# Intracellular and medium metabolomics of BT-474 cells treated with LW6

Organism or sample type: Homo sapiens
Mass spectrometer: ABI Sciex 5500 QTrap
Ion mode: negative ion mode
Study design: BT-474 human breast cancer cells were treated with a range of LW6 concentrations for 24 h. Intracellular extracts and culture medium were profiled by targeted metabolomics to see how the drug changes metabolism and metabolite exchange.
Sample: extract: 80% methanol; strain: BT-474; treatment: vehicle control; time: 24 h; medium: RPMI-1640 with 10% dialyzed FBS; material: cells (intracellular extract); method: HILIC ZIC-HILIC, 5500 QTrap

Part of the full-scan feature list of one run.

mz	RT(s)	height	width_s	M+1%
93.035	38	4.0e2	4	-
227.202	81	3.6e4	23	-
269.249	85	3.3e4	23	-
143.108	89	1.8e5	9	-
255.230	91	6.0e5	24	-
253.217	91	7.8e4	28	-
78.960	97	7.0e3	7	-
78.960	98	6.6e3	8	-
93.035	99	5.8e4	5	-
78.960	99	6.6e3	7	-
88.052	104	7.6e4	11	-
195.045	124	9.6e3	11	-
93.035	125	1.7e4	11	-
78.960	127	5.6e2	7	-
78.960	132	4.0e2	6	-
59.014	156	7.6e5	120	-
93.035	163	1.6e5	5	-
195.045	163	9.7e4	5	-
88.052	166	1.5e6	5	-
73.030	166	4.0e5	5	-
78.960	166	2.5e4	5	-
78.960	167	2.3e4	6	-
78.960	167	1.4e4	8	-
87.009	184	1.5e5	22	-
71.014	185	1.9e5	22	-
78.960	218	1.1e3	7	-
147.045	229	8.1e5	18	-
78.960	242	8.0e2	4	-
78.960	248	1.2e3	3	-
87.009	250	1.2e3	10	-
408.011	253	3.1e2	8	-
78.960	253	9.8e2	4	-
408.011	255	3.6e2	4	-
78.960	258	3.8e3	4	-
88.040	266	8.6e4	5	-
408.011	266	1.5e3	9	-
78.960	269	2.5e4	8	-
408.011	274	2.2e3	4	-
408.011	274	2.0e3	15	-
78.960	281	2.5e4	8	-
